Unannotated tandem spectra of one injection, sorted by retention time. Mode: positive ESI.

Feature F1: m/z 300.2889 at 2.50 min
130.9445 Th / 266
133.0831 Th / 179
247.2618 Th / 244
255.1211 Th / 124
259.0638 Th / 999
259.0827 Th / 250

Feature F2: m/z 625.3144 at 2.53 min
104.1080 Th / 42
207.0299 Th / 31
237.0844 Th / 179
321.2097 Th / 100
328.9019 Th / 53
371.2200 Th / 47
431.1752 Th / 75
531.2760 Th / 17
565.1890 Th / 52
565.2226 Th / 52
565.2530 Th / 86
607.0166 Th / 54
607.1747 Th / 72
623.4698 Th / 36
623.4962 Th / 18
625.3112 Th / 999

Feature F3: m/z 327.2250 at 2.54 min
59.0654 Th / 25
133.0979 Th / 46
215.0224 Th / 59
228.0957 Th / 91
309.2083 Th / 71
310.1752 Th / 43
327.2286 Th / 999

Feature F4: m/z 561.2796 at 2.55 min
59.0626 Th / 172
59.0693 Th / 41
459.2271 Th / 424
479.1822 Th / 490
520.2741 Th / 240
561.2773 Th / 999

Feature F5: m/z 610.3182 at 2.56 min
221.0823 Th / 38
281.0532 Th / 42
355.0710 Th / 149
415.2085 Th / 13
416.2117 Th / 232
460.2237 Th / 41
610.3201 Th / 999

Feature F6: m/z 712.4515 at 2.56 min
184.0722 Th / 34
429.0047 Th / 34
441.9936 Th / 7
518.3213 Th / 8
525.1763 Th / 15
529.3856 Th / 243
529.4326 Th / 57
581.2391 Th / 122
637.3043 Th / 169
638.3029 Th / 92
653.3571 Th / 80
653.3879 Th / 296
712.4557 Th / 999

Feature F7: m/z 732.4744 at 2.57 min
184.0707 Th / 13
448.9990 Th / 54
489.3619 Th / 42
529.3953 Th / 15
549.4131 Th / 156
660.2838 Th / 114
672.2117 Th / 33
672.3836 Th / 66
673.4067 Th / 146
732.4780 Th / 999

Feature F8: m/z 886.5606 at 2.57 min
184.0716 Th / 35
219.1736 Th / 5
321.2133 Th / 108
539.3898 Th / 17
603.0369 Th / 6
659.3091 Th / 12
660.2755 Th / 25
668.3958 Th / 268
692.4384 Th / 19
692.4700 Th / 25
886.5690 Th / 999

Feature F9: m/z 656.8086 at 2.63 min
337.0261 Th / 24
393.0861 Th / 34
394.0886 Th / 22
469.1129 Th / 14
471.1276 Th / 26
525.1777 Th / 102
526.1866 Th / 32
527.1843 Th / 99
581.2425 Th / 259
582.2465 Th / 91
583.2509 Th / 288
637.3076 Th / 541
638.3024 Th / 31
638.3265 Th / 23
639.3101 Th / 999
640.3189 Th / 16
648.3144 Th / 19
654.3344 Th / 37
656.8157 Th / 120

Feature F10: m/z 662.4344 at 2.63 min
86.0980 Th / 19
184.0722 Th / 192
393.9329 Th / 8
581.2617 Th / 80
637.3240 Th / 42
644.2908 Th / 21
644.3127 Th / 123
644.3366 Th / 121
662.4395 Th / 999

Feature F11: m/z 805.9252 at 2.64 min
321.2151 Th / 54
393.0833 Th / 16
393.0963 Th / 10
525.1863 Th / 83
581.2417 Th / 449
635.4949 Th / 18
637.3049 Th / 999
638.3091 Th / 13
654.3229 Th / 19
656.2759 Th / 211
656.3052 Th / 15
665.2880 Th / 29
769.3757 Th / 68
794.8959 Th / 35
796.4189 Th / 45
797.4075 Th / 710
797.4485 Th / 21
797.4802 Th / 15
805.9233 Th / 943

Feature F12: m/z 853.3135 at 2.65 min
217.0170 Th / 405
658.9841 Th / 12
659.2865 Th / 756
738.2581 Th / 9
793.2392 Th / 13
793.2631 Th / 8
853.3167 Th / 999

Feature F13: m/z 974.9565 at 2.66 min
525.1827 Th / 28
581.2393 Th / 166
637.3049 Th / 999
638.3062 Th / 45
639.3127 Th / 39
640.3135 Th / 27
654.3317 Th / 135
656.3358 Th / 21
656.8121 Th / 12
659.2881 Th / 736
966.4487 Th / 39
971.8362 Th / 12
974.9495 Th / 854

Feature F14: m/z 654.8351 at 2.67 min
337.0246 Th / 50
393.0861 Th / 47
469.1166 Th / 26
525.1809 Th / 132
526.1818 Th / 12
581.2429 Th / 485
582.2463 Th / 76
635.2894 Th / 10
637.3048 Th / 999
638.3071 Th / 242

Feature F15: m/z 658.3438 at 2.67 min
337.0213 Th / 30
337.0329 Th / 20
393.0857 Th / 60
394.0883 Th / 44
414.0576 Th / 45
469.1276 Th / 107
471.1203 Th / 12
525.1783 Th / 203
526.1862 Th / 76
527.1943 Th / 50
529.1895 Th / 76
581.2449 Th / 268
582.2352 Th / 86
582.2604 Th / 40
583.2485 Th / 106
584.2371 Th / 143
584.2687 Th / 133
585.2537 Th / 293
637.3065 Th / 125
638.3143 Th / 215
639.3075 Th / 97
639.3371 Th / 104
640.3153 Th / 125
641.3185 Th / 999
645.1140 Th / 28
654.3305 Th / 21

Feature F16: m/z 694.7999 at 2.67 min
184.0703 Th / 35
253.2580 Th / 16
579.5334 Th / 999
581.2391 Th / 121
581.2606 Th / 49
634.4514 Th / 78
637.3053 Th / 189
637.3425 Th / 104
656.2847 Th / 13
665.3046 Th / 53
686.2780 Th / 104

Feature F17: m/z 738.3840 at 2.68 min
101.0727 Th / 17
102.0936 Th / 105
393.0892 Th / 34
525.1749 Th / 102
550.0870 Th / 20
581.2416 Th / 431
637.3068 Th / 905
659.2976 Th / 248
720.3040 Th / 99
738.3903 Th / 999

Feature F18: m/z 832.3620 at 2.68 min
116.9687 Th / 89
134.9796 Th / 12
195.0368 Th / 999
196.0396 Th / 180
638.1642 Th / 10

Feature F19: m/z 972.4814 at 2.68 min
525.1787 Th / 15
581.2431 Th / 164
637.3049 Th / 999
654.3313 Th / 251
972.4833 Th / 200

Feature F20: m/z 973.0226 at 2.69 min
525.1767 Th / 17
581.2410 Th / 166
582.2465 Th / 65
637.3044 Th / 999
638.3074 Th / 535
654.3295 Th / 245
655.3362 Th / 131

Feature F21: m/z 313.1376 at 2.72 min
59.0618 Th / 16
65.0421 Th / 42
69.0713 Th / 17
91.0565 Th / 916
91.9225 Th / 13
118.0890 Th / 97
119.0911 Th / 53
121.0364 Th / 23
149.0232 Th / 999
196.9663 Th / 29
205.0864 Th / 143
205.1028 Th / 30
207.0948 Th / 30
212.0613 Th / 60
239.0739 Th / 74
253.2178 Th / 33
254.2790 Th / 33
255.2834 Th / 44
271.9384 Th / 23

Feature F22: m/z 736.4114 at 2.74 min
55.0572 Th / 9
83.0922 Th / 11
100.1135 Th / 111
100.1358 Th / 10
184.0730 Th / 33
324.9059 Th / 16
325.9127 Th / 9
427.0098 Th / 145
428.0151 Th / 57
445.0197 Th / 14
542.2550 Th / 28
542.3891 Th / 24
553.3927 Th / 6
573.1517 Th / 12
618.2031 Th / 6
637.3120 Th / 11
676.1450 Th / 30
676.2035 Th / 27
676.2432 Th / 15
676.2841 Th / 33
676.3654 Th / 37
677.3781 Th / 10
678.4471 Th / 10
695.2919 Th / 7
695.4165 Th / 10
706.3491 Th / 7
733.9362 Th / 14
736.4099 Th / 999

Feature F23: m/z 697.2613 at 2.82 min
146.8741 Th / 24
232.9827 Th / 15
324.9137 Th / 92
427.0138 Th / 424
445.0128 Th / 82
503.2011 Th / 22
525.1826 Th / 106
581.2421 Th / 300
637.3071 Th / 999
697.2708 Th / 445

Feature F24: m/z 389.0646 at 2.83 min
114.9527 Th / 13
116.9687 Th / 368
134.9789 Th / 47
152.9890 Th / 24
195.0361 Th / 999
310.9931 Th / 10
329.0064 Th / 10
371.0552 Th / 155
389.0653 Th / 55

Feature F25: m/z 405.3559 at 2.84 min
114.9511 Th / 38
116.9670 Th / 229
133.0853 Th / 21
134.9764 Th / 21
149.0282 Th / 65
195.0361 Th / 999
211.0338 Th / 87
323.2276 Th / 257
341.2380 Th / 66
345.0700 Th / 100
386.9751 Th / 35
405.3557 Th / 108

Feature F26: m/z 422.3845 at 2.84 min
57.0730 Th / 21
89.0594 Th / 206
151.0967 Th / 390
152.9934 Th / 47
184.0734 Th / 26
195.0355 Th / 26
319.2836 Th / 999
321.2131 Th / 346
321.2434 Th / 68
339.2189 Th / 69
377.2663 Th / 55
405.3536 Th / 484
422.3829 Th / 533

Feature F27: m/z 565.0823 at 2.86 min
116.9682 Th / 43
195.0370 Th / 234
252.9540 Th / 12
268.9494 Th / 29
295.0002 Th / 12
310.9977 Th / 55
329.0075 Th / 132
353.0439 Th / 40
371.0551 Th / 999
565.0870 Th / 99

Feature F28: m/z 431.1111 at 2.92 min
116.9693 Th / 307
134.9824 Th / 73
152.9861 Th / 27
195.0363 Th / 878
237.0810 Th / 999
237.1120 Th / 20
413.0449 Th / 54
431.1168 Th / 73

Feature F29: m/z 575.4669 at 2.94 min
97.1102 Th / 24
125.0941 Th / 21
155.1089 Th / 15
157.1067 Th / 18
171.1013 Th / 27
195.0361 Th / 15
195.1387 Th / 26
271.2066 Th / 30
279.1127 Th / 25
279.2258 Th / 25
321.0279 Th / 13
323.2660 Th / 27
377.0916 Th / 14
387.3544 Th / 97
403.3544 Th / 121
425.3430 Th / 46
433.1500 Th / 148
443.3539 Th / 31
461.3622 Th / 29
513.2585 Th / 17
515.3161 Th / 25
515.3427 Th / 25
521.4400 Th / 34
539.4412 Th / 60
539.4722 Th / 26
557.4534 Th / 371
557.4855 Th / 55
575.4630 Th / 999

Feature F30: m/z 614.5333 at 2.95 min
83.0874 Th / 22
121.1057 Th / 30
133.1050 Th / 17
147.1136 Th / 33
155.1028 Th / 22
155.1450 Th / 45
163.1510 Th / 46
179.1421 Th / 24
195.0322 Th / 38
221.2223 Th / 13
245.2226 Th / 179
253.2422 Th / 43
263.2334 Th / 154
263.2495 Th / 159
281.2475 Th / 999
299.2560 Th / 167
317.2700 Th / 874
419.3536 Th / 31
437.3889 Th / 19
558.3707 Th / 85
561.4820 Th / 171
561.4964 Th / 71
561.5167 Th / 64
579.3640 Th / 87
579.4939 Th / 413
596.4116 Th / 66
597.4748 Th / 44
597.5089 Th / 283

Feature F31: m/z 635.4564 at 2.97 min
213.0569 Th / 21
355.2182 Th / 329
575.2122 Th / 69
575.2325 Th / 17
635.4525 Th / 999

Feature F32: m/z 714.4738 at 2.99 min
184.0749 Th / 291
520.4034 Th / 83
613.2977 Th / 300
669.3358 Th / 376
714.4662 Th / 999

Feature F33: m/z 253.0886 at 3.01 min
59.0640 Th / 446
88.9375 Th / 36
114.9523 Th / 39
116.9687 Th / 720
118.9831 Th / 16
134.9775 Th / 40
152.9884 Th / 18
195.0355 Th / 999
253.0885 Th / 127

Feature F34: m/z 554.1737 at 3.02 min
207.0329 Th / 314
223.0620 Th / 250
266.9988 Th / 217
281.0485 Th / 546
297.0848 Th / 59
355.0678 Th / 864
355.0962 Th / 97
369.9235 Th / 33
371.0997 Th / 999
519.1383 Th / 117
537.1359 Th / 40
545.3237 Th / 120

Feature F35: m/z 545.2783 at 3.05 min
144.9462 Th / 47
165.0291 Th / 55
183.0414 Th / 146
195.0373 Th / 41
229.0026 Th / 370
229.0235 Th / 16
361.0928 Th / 14
379.1037 Th / 252
435.1685 Th / 999
435.2007 Th / 56

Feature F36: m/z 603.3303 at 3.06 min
59.0610 Th / 18
59.0693 Th / 15
59.0745 Th / 27
116.9706 Th / 13
195.0373 Th / 146
217.0176 Th / 29
229.0033 Th / 70
423.0822 Th / 24
435.1709 Th / 121
545.3007 Th / 27
603.3345 Th / 999

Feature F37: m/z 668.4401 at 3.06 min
514.0758 Th / 50
632.1549 Th / 111
632.1655 Th / 278
668.4332 Th / 999

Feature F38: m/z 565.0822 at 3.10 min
116.9705 Th / 39
134.9789 Th / 11
159.0081 Th / 23
195.0357 Th / 362
268.9486 Th / 53
295.0021 Th / 29
310.9983 Th / 88
329.0078 Th / 140
353.0433 Th / 48
371.0550 Th / 999
565.0798 Th / 54

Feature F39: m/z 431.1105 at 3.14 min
114.9601 Th / 12
116.9685 Th / 176
134.9787 Th / 37
152.9865 Th / 20
165.0928 Th / 29
195.0358 Th / 688
237.0827 Th / 999
431.1046 Th / 53

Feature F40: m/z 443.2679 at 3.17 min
131.0070 Th / 17
217.0140 Th / 17
309.2100 Th / 999
323.2241 Th / 160
327.2223 Th / 112
383.2440 Th / 104
443.2687 Th / 942

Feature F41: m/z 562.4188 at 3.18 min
104.1069 Th / 50
217.0168 Th / 999
217.0410 Th / 18
218.0211 Th / 306
220.9247 Th / 13
236.9784 Th / 40
368.2886 Th / 60
502.2840 Th / 128
521.2499 Th / 93
521.2847 Th / 20
562.4221 Th / 463

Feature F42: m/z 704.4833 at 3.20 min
184.0720 Th / 205
299.1209 Th / 35
309.2068 Th / 150
383.2654 Th / 24
463.2057 Th / 58
505.3073 Th / 36
514.3049 Th / 18
663.4678 Th / 21
686.4512 Th / 180
704.4803 Th / 999

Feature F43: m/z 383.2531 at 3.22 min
225.1171 Th / 27
309.2093 Th / 42
323.1489 Th / 32
323.2253 Th / 999
324.2262 Th / 43
324.2375 Th / 22
326.1098 Th / 32
327.8098 Th / 43
328.3080 Th / 22
341.2332 Th / 248
383.2582 Th / 183

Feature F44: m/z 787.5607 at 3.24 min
184.0683 Th / 10
309.2111 Th / 243
327.2141 Th / 25
365.2574 Th / 17
383.2477 Th / 102
401.2556 Th / 58
427.0335 Th / 10
441.8790 Th / 10
443.0116 Th / 10
443.2678 Th / 982
443.4007 Th / 19
579.4772 Th / 12
635.4894 Th / 89
635.5400 Th / 12
653.4990 Th / 138
667.5071 Th / 38
695.5058 Th / 19
725.2304 Th / 13
725.2543 Th / 10
727.2808 Th / 20
727.3738 Th / 16
727.5401 Th / 407
787.5590 Th / 999

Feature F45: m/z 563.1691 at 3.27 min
117.0110 Th / 185
443.0116 Th / 22
503.1821 Th / 24
521.8728 Th / 24
533.1653 Th / 133
563.1720 Th / 999

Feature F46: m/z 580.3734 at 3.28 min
116.9670 Th / 54
184.0755 Th / 67
195.0368 Th / 999
219.1747 Th / 341
520.1566 Th / 45
520.2559 Th / 192

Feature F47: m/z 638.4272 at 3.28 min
59.0657 Th / 210
232.9871 Th / 128
393.0831 Th / 67
518.2556 Th / 594
526.1797 Th / 116
578.2684 Th / 405
582.2440 Th / 447
638.4266 Th / 999

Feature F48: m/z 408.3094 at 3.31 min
81.0227 Th / 180
94.0260 Th / 37
116.9723 Th / 62
122.0606 Th / 63
127.0856 Th / 43
131.0809 Th / 44
150.0893 Th / 128
164.1025 Th / 159
178.1189 Th / 159
195.0343 Th / 399
206.1525 Th / 164
214.0685 Th / 42
214.0984 Th / 56
214.1436 Th / 84
214.1600 Th / 153
220.1717 Th / 42
221.1752 Th / 999
222.1836 Th / 99
248.1613 Th / 60
250.1770 Th / 919
250.1995 Th / 60
266.1714 Th / 435
307.2483 Th / 250
325.1655 Th / 52
362.2975 Th / 136
362.3195 Th / 36
367.3106 Th / 55
408.3068 Th / 809

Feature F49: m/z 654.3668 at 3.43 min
165.0307 Th / 15
239.0865 Th / 11
353.1879 Th / 47
525.2131 Th / 16
581.2757 Th / 122
635.3233 Th / 20
637.3407 Th / 999
637.4955 Th / 11
637.8143 Th / 11
654.3699 Th / 114

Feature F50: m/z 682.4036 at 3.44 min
59.0631 Th / 161
353.1926 Th / 55
428.0144 Th / 153
581.2915 Th / 284
622.2075 Th / 37
622.2690 Th / 147
637.3121 Th / 112
637.3460 Th / 999
682.3959 Th / 854

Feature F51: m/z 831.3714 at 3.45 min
116.9694 Th / 40
195.0345 Th / 277
339.8810 Th / 17
442.9864 Th / 44
618.0047 Th / 82
619.0132 Th / 277
637.1696 Th / 26
637.3399 Th / 119
771.3084 Th / 9
813.0156 Th / 18
813.0433 Th / 221
831.3731 Th / 999

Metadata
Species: Homo sapiens
Study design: Plasma from obese breast cancer survivors in a clinical weight loss study (low carbohydrate or low fat diet) was profiled by LC-MS, alongside rat plasma and mammary fat pad tissue from a parallel weight loss model.
Material: plasma
Method: QTOF positive mode
Title: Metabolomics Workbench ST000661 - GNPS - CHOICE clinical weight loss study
